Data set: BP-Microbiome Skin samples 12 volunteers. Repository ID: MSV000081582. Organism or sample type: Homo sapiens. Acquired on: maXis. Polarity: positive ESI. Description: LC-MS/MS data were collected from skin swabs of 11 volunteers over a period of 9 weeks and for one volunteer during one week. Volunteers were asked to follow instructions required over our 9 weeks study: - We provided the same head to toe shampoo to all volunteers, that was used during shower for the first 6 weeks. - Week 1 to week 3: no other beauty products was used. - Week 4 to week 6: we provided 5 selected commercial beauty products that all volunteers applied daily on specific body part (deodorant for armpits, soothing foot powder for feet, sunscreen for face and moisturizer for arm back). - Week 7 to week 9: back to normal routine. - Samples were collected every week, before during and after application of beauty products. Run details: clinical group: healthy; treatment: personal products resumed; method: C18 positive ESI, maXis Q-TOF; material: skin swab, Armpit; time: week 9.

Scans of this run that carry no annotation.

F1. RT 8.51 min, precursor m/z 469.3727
peak_mz abundance
80.947 918
116.059 820
184.014 1000
184.948 836
193.051 672
235.117 623
275.240 901
330.928 918
351.195 770
397.207 689
422.240 918
431.303 738
451.373 770
452.201 721

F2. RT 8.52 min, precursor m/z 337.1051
peak_mz abundance
138.910 309
151.098 161
184.891 74
189.132 168
200.952 208
249.150 356
256.264 671
296.872 242
298.305 389
311.116 429
319.290 329
337.102 1000

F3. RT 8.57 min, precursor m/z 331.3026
peak_mz abundance
111.114 306
149.058 1000
150.057 528
207.131 556
232.097 463
245.234 380
295.894 361
300.221 333
309.908 472
312.187 472
313.291 537
315.942 389
329.148 537
331.302 621

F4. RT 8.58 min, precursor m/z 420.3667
peak_mz abundance
80.952 666
158.967 619
176.150 809
184.883 746
189.009 1000
201.988 746
209.081 730
213.081 809
215.184 873
218.921 698
226.950 635
349.818 619
359.834 714
386.351 666

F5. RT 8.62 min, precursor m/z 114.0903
peak_mz abundance
113.067 318
114.020 318
114.092 1000
114.114 428

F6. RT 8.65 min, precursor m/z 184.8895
peak_mz abundance
100.114 489
101.962 43
114.954 475
116.074 489
130.951 447
132.974 326
143.962 617
147.953 418
151.984 284
161.969 1000
162.085 319
168.918 369
179.981 369
180.005 333

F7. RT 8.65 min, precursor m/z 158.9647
peak_mz abundance
90.977 1000
158.964 210

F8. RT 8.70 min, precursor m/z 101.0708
peak_mz abundance
101.070 1000

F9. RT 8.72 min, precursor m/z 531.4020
peak_mz abundance
80.948 453
115.114 1000
117.088 581
219.056 427
224.131 607
226.953 854
241.972 504
401.357 419
447.727 419
460.780 479
463.754 513
497.135 436
498.483 615
511.398 453

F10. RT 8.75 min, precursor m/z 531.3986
peak_mz abundance
101.097 509
107.970 500
117.089 482
226.952 1000
231.216 555
244.167 563
261.100 509
352.795 464
366.832 518
369.774 482
439.254 482
473.679 464
484.794 518
529.368 746

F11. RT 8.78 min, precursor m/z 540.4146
peak_mz abundance
81.028 397
97.098 320
115.112 627
117.090 1000
173.153 754
175.135 406
233.179 565
251.184 611
290.231 299
298.759 369
299.237 320
529.510 307
538.431 373
540.408 336

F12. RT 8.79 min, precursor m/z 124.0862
peak_mz abundance
106.004 317
124.089 1000

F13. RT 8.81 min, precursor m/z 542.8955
peak_mz abundance
89.060 448
100.080 480
159.162 408
173.153 1000
217.198 512
268.919 448
272.697 456
294.851 432
330.238 528
337.097 424
393.341 488
430.342 440
521.367 528
540.409 560

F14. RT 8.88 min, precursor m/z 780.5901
peak_mz abundance
87.060 1000
117.092 937
175.131 687
213.151 625
240.904 583
259.916 562
269.724 625
298.738 614
419.430 583
439.862 614
463.310 635
662.664 562
698.938 562
774.075 573

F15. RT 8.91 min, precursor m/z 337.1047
peak_mz abundance
107.086 330
120.089 443
129.047 469
132.988 548
161.026 617
175.128 461
190.903 383
237.911 400
241.040 557
250.136 348
257.863 356
278.064 400
335.180 339
337.102 1000

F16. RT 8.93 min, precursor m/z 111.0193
peak_mz abundance
78.996 958
94.953 817
97.008 1000
100.009 916
100.023 774
106.015 761
109.017 944

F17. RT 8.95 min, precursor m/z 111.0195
peak_mz abundance
98.015 320
99.512 578
100.512 689
105.503 73
107.444 223
107.506 53
108.518 1000
109.018 291
109.516 626

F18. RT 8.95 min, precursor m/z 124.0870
peak_mz abundance
94.099 195
124.085 1000

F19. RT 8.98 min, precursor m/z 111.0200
peak_mz abundance
98.962 559
100.013 727
105.067 1000

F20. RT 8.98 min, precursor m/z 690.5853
peak_mz abundance
117.095 345
128.954 335
163.106 242
253.217 634
267.228 325
284.813 242
320.872 247
327.181 314
352.805 268
369.792 242
582.413 283
582.912 314
687.504 335
690.589 1000

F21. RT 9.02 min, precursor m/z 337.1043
peak_mz abundance
89.056 500
118.972 474
132.990 345
185.896 586
190.905 336
200.949 517
235.254 293
278.296 345
283.166 388
312.925 595
316.154 345
321.001 362
335.194 388
337.104 1000

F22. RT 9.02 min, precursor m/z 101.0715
peak_mz abundance
79.996 410
101.070 1000

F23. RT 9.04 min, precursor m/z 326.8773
peak_mz abundance
90.977 1000
141.984 491
158.960 393
182.894 562
198.993 402
233.899 393
235.925 402
265.254 348
282.895 277
284.911 447
285.280 384
302.830 259
316.868 54

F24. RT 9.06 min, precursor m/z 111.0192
peak_mz abundance
78.631 45
99.509 857
103.395 511
108.518 1000

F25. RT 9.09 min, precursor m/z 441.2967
peak_mz abundance
90.982 756
115.112 936
196.034 654
209.222 846
222.059 628
226.980 808
227.906 603
246.914 590
260.879 641
292.219 641
315.151 590
376.151 744
395.232 1000
412.170 667

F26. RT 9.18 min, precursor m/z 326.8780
peak_mz abundance
90.976 991
158.964 1000
184.889 478
233.902 381
250.164 469
255.230 389
256.896 354
258.908 336
261.891 389
264.907 487
270.123 336
282.173 540
286.877 389
311.295 832

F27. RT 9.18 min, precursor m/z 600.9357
peak_mz abundance
99.084 260
115.112 946
117.090 414
131.115 272
173.153 1000
175.130 739
203.162 264
214.157 586
231.197 513
289.241 398
294.960 276
362.931 306
483.385 318
598.465 387

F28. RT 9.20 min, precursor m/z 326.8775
peak_mz abundance
90.977 1000
91.982 545
158.963 976
210.922 512
215.041 293
233.893 382
238.878 423
253.904 317
258.882 398
261.927 390
264.856 325
279.910 496
282.845 415
311.183 358

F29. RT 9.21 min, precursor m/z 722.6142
peak_mz abundance
98.115 153
164.914 171
185.135 171
226.968 189
227.200 165
255.233 1000
256.235 254
284.816 260
352.817 189
488.784 245
488.855 147
660.644 156
719.681 153
722.615 841

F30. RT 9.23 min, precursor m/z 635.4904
peak_mz abundance
115.109 866
135.119 410
140.062 425
166.146 582
173.154 1000
233.176 440
255.237 560
269.727 455
270.730 410
336.761 440
395.318 515
417.128 492
452.847 403
635.486 873
